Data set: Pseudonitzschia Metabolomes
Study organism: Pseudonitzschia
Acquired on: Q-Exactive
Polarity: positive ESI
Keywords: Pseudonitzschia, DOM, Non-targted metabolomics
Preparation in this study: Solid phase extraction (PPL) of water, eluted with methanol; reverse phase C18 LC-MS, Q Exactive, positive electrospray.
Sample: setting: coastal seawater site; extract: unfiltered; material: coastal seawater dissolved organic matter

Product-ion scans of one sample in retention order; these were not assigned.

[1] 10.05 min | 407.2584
```
95.0492 / 61
105.0700 / 35
107.0856 / 34
123.0807 / 39
143.0857 / 46
151.0756 / 97
189.1277 / 38
207.1383 / 78
227.1437 / 35
407.2579 / 100
```

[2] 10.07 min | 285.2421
```
81.0701 / 13
83.0857 / 6
85.1014 / 19
95.0856 / 26
97.1013 / 6
109.1013 / 15
123.1170 / 8
211.2060 / 7
229.2166 / 9
285.2426 / 100
```

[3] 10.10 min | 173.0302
```
99.0032 / 12
122.0192 / 68
132.0035 / 24
145.0352 / 3
150.0141 / 100
173.0301 / 6
```

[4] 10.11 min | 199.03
```
78.9972 / 4
97.0076 / 18
106.9919 / 43
125.0025 / 100
130.0078 / 3
148.0185 / 5
158.0029 / 47
176.0134 / 28
```

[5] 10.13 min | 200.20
```
97.0077 / 23
106.9920 / 38
125.0026 / 100
126.0060 / 18
128.9508 / 7
158.0031 / 18
159.0069 / 29
176.0136 / 13
177.0172 / 21
200.2011 / 13
```

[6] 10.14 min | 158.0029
```
78.9972 / 9
97.0076 / 45
106.9919 / 41
125.0024 / 100
130.0078 / 4
148.0184 / 6
```

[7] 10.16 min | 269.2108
```
81.0701 / 18
95.0856 / 16
109.1013 / 15
121.1013 / 13
123.1169 / 11
125.0963 / 34
141.1275 / 19
155.1069 / 100
223.2060 / 18
251.2008 / 22
```

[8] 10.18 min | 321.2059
```
81.0702 / 7
95.0857 / 8
97.0286 / 8
121.1012 / 7
133.1017 / 7
137.0601 / 7
191.1434 / 14
219.1382 / 28
289.1789 / 8
321.2057 / 100
```

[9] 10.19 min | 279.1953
```
81.0701 / 6
95.0857 / 5
121.1013 / 5
145.1013 / 5
149.0236 / 100
167.0340 / 5
196.9618 / 5
219.1747 / 10
247.1697 / 10
279.1993 / 36
```

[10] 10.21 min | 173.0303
```
99.0032 / 12
122.0192 / 68
132.0035 / 23
145.0353 / 3
150.0141 / 100
173.0301 / 6
```

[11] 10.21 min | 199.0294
```
78.9972 / 4
97.0076 / 18
106.9919 / 42
125.0025 / 100
130.0079 / 3
148.0185 / 5
158.0029 / 46
176.0134 / 29
```

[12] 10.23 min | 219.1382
```
81.0701 / 3
121.0645 / 3
131.0854 / 5
135.0806 / 8
145.1012 / 4
159.1170 / 3
163.0756 / 16
173.1328 / 5
177.1273 / 4
219.1384 / 100
```

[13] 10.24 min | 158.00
```
78.9972 / 9
97.0076 / 43
106.9920 / 40
125.0025 / 100
130.0079 / 4
148.0185 / 6
```

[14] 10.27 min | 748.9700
```
91.0544 / 74
93.0700 / 79
105.0699 / 82
117.0700 / 76
129.0701 / 89
131.0856 / 100
143.0857 / 89
145.1013 / 81
169.1014 / 74
171.1169 / 75
```

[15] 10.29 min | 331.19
```
119.0857 / 38
121.1013 / 77
151.0756 / 42
177.0912 / 35
191.1069 / 58
213.1278 / 33
215.1072 / 59
227.1437 / 37
271.1695 / 100
331.1878 / 93
```

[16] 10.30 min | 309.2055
```
85.0286 / 80
87.0442 / 13
115.0391 / 86
161.0964 / 10
175.1120 / 32
193.1225 / 15
203.1068 / 12
221.1176 / 100
253.1436 / 21
309.2062 / 11
```

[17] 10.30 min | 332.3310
```
91.0543 / 5
117.0701 / 4
119.0857 / 100
212.2376 / 21
332.3317 / 53
```

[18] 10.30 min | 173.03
```
99.0033 / 11
122.0193 / 66
132.0036 / 21
145.0353 / 4
150.0142 / 100
173.0302 / 7
```

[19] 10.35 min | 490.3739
```
86.0966 / 3
104.1071 / 95
132.1020 / 19
490.3749 / 100
```

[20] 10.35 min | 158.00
```
78.9973 / 8
97.0077 / 45
106.9920 / 39
125.0026 / 100
130.0079 / 3
148.0186 / 6
```

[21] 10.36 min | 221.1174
```
137.0598 / 11
161.0963 / 100
165.0548 / 71
175.1119 / 23
179.1068 / 57
193.1224 / 3
203.1068 / 21
221.1175 / 58
```

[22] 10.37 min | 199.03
```
78.9972 / 4
97.0077 / 18
106.9920 / 40
125.0026 / 100
130.0080 / 3
148.0186 / 6
158.0031 / 44
176.0135 / 29
```

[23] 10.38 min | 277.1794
```
137.0598 / 4
161.0605 / 4
161.0963 / 100
163.0756 / 8
165.0548 / 26
175.1120 / 28
179.1068 / 15
203.1068 / 74
219.1383 / 10
221.1176 / 55
```

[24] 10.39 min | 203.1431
```
119.0856 / 3
143.0855 / 1
157.1014 / 6
159.1171 / 1
161.0963 / 1
161.1326 / 2
170.1092 / 11
185.1326 / 30
203.1433 / 100
```

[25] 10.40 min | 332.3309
```
91.0543 / 5
119.0857 / 100
212.2375 / 14
332.3314 / 52
```

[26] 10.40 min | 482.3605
```
86.0966 / 10
104.1071 / 100
124.9999 / 6
184.0736 / 14
482.3611 / 18
```

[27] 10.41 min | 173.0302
```
99.0033 / 11
122.0193 / 68
132.0036 / 21
145.0353 / 4
150.0143 / 100
173.0302 / 7
```

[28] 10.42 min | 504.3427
```
86.0966 / 20
104.1071 / 96
146.9818 / 8
445.2696 / 100
504.3376 / 23
```

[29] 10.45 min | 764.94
```
91.0545 / 3
104.1073 / 4
184.0735 / 13
215.1045 / 9
243.1364 / 4
283.1671 / 4
311.1615 / 5
381.2043 / 44
509.1165 / 100
637.0287 / 12
```

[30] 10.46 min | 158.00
```
78.9973 / 7
97.0077 / 44
106.9920 / 39
125.0026 / 100
130.0079 / 3
148.0186 / 6
```

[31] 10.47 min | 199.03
```
78.9972 / 3
97.0077 / 17
106.9920 / 40
125.0026 / 100
130.0079 / 3
148.0186 / 6
158.0030 / 46
176.0135 / 31
```

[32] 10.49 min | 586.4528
```
85.1014 / 36
87.0442 / 8
89.0598 / 100
131.1068 / 14
133.0860 / 32
177.1124 / 13
185.1902 / 6
229.2165 / 17
273.2426 / 10
283.1753 / 7
```

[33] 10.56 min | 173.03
```
99.0033 / 11
122.0193 / 64
132.0036 / 20
145.0354 / 3
150.0143 / 100
173.0303 / 6
```

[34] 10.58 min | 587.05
```
81.0701 / 82
89.0598 / 86
91.0543 / 92
93.0701 / 100
105.0700 / 92
117.0700 / 72
119.0858 / 70
131.0859 / 96
133.1012 / 68
145.1015 / 94
```

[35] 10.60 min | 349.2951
```
83.0857 / 8
85.1013 / 60
87.0442 / 9
87.0806 / 11
89.0598 / 100
99.1169 / 5
103.0754 / 10
131.1068 / 9
141.1639 / 5
229.2165 / 5
```

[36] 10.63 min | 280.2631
```
81.0701 / 88
83.0857 / 50
95.0856 / 100
97.1013 / 40
109.1013 / 68
123.1169 / 37
133.1013 / 38
245.2265 / 67
263.2371 / 59
280.2633 / 39
```

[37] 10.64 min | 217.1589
```
133.1013 / 3
157.1015 / 5
159.1172 / 3
161.0963 / 3
170.1092 / 3
171.1171 / 18
173.1327 / 3
184.1249 / 2
199.1484 / 15
217.1591 / 100
```

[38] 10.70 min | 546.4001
```
85.1014 / 23
89.0599 / 100
121.0650 / 44
133.0861 / 81
165.0913 / 29
177.1128 / 19
247.2060 / 21
291.2318 / 45
403.2329 / 18
529.3747 / 25
```

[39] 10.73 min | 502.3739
```
85.1013 / 18
89.0599 / 100
121.0649 / 56
133.0861 / 62
165.0913 / 39
177.1128 / 21
247.2060 / 16
291.2316 / 38
359.2072 / 37
485.3475 / 26
```

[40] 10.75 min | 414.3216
```
85.1014 / 19
89.0599 / 59
93.0700 / 10
121.0649 / 81
133.0860 / 33
165.0913 / 49
209.1174 / 15
271.1540 / 100
291.2319 / 9
397.2957 / 13
```

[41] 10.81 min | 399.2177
```
109.1014 / 6
148.0761 / 6
159.0089 / 68
260.2010 / 6
313.1802 / 55
315.1566 / 39
341.2676 / 5
343.2289 / 5
381.2480 / 10
399.2149 / 100
```

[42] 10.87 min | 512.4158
```
85.1014 / 18
89.0599 / 100
97.1013 / 4
117.0911 / 5
133.0860 / 56
177.1124 / 18
257.2477 / 8
301.2734 / 5
327.2015 / 8
495.3899 / 12
```

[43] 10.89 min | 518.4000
```
86.0966 / 4
104.1071 / 100
132.1021 / 20
518.4072 / 98
```

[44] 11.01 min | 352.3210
```
81.0701 / 54
83.0857 / 21
95.0856 / 62
97.1015 / 17
107.0856 / 14
109.1013 / 38
123.1169 / 20
317.2834 / 16
335.2947 / 100
352.3216 / 21
```

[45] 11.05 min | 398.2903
```
85.1014 / 12
117.0548 / 100
121.0650 / 9
133.0650 / 6
135.0805 / 4
149.0963 / 12
165.0914 / 4
177.0912 / 12
247.2059 / 4
255.1231 / 31
```

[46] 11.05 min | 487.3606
```
83.0105 / 2
89.0598 / 1
117.0546 / 1
127.0364 / 1
155.0679 / 1
323.1010 / 1
361.0576 / 2
451.2221 / 1
487.3609 / 100
```

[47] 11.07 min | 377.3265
```
83.0858 / 7
85.1014 / 73
87.0442 / 9
89.0599 / 100
97.1013 / 12
99.1172 / 9
103.0756 / 13
111.1169 / 8
133.0861 / 24
297.2398 / 19
```

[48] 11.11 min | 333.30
```
83.0858 / 5
85.1014 / 100
87.0807 / 9
89.0599 / 46
97.1013 / 5
99.1171 / 5
103.0755 / 10
117.0914 / 6
133.0864 / 6
151.0968 / 9
```

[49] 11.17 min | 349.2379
```
107.0857 / 20
125.0963 / 29
135.1169 / 17
163.0756 / 22
191.1069 / 55
203.1277 / 33
231.1591 / 20
261.1850 / 35
317.2113 / 100
349.2407 / 22
```

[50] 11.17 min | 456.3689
```
89.0599 / 16
121.0650 / 26
133.0862 / 8
135.0806 / 15
165.0910 / 17
193.1232 / 10
247.2060 / 100
271.1541 / 42
305.2465 / 14
439.3435 / 12
```

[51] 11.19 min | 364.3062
```
85.1014 / 10
87.0442 / 6
89.0597 / 4
103.0755 / 7
107.0704 / 6
117.0548 / 100
119.0703 / 3
179.0917 / 22
347.2790 / 5
```

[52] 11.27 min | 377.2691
```
85.0650 / 16
107.0858 / 12
135.1169 / 32
153.1275 / 18
191.1068 / 45
203.1437 / 10
231.1591 / 25
261.1850 / 100
345.2433 / 55
377.2675 / 15
```

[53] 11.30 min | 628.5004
```
83.0858 / 4
85.1012 / 15
89.0599 / 100
97.1014 / 5
117.0913 / 5
133.0860 / 73
177.1118 / 22
329.3047 / 4
447.3489 / 11
611.4765 / 6
```

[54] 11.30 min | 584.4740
```
83.0856 / 5
85.1014 / 17
87.0442 / 5
89.0598 / 100
97.1013 / 6
117.0910 / 6
133.0861 / 58
177.1126 / 16
285.2779 / 6
567.4452 / 8
```

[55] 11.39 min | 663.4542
```
327.0782 / 29
383.1414 / 46
439.2039 / 67
495.2665 / 100
551.3292 / 45
607.3923 / 26
663.4561 / 6
```

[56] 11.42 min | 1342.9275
```
327.0784 / 7
383.1407 / 20
439.2036 / 63
495.2664 / 100
551.3282 / 32
607.3922 / 34
663.4544 / 50
```

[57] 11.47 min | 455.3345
```
86.9294 / 5
110.0300 / 5
180.2005 / 5
293.8266 / 5
312.2982 / 6
346.1664 / 5
373.1616 / 30
441.8780 / 6
444.0300 / 5
455.3335 / 100
```

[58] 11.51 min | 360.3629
```
91.0543 / 31
119.0857 / 29
240.2691 / 5
242.2847 / 1
268.3001 / 20
360.3633 / 100
```

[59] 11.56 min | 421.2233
```
142.9387 / 25
339.1583 / 69
341.2668 / 100
```

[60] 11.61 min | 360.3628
```
91.0543 / 37
119.0856 / 9
240.2684 / 1
268.3000 / 24
360.3632 / 100
```
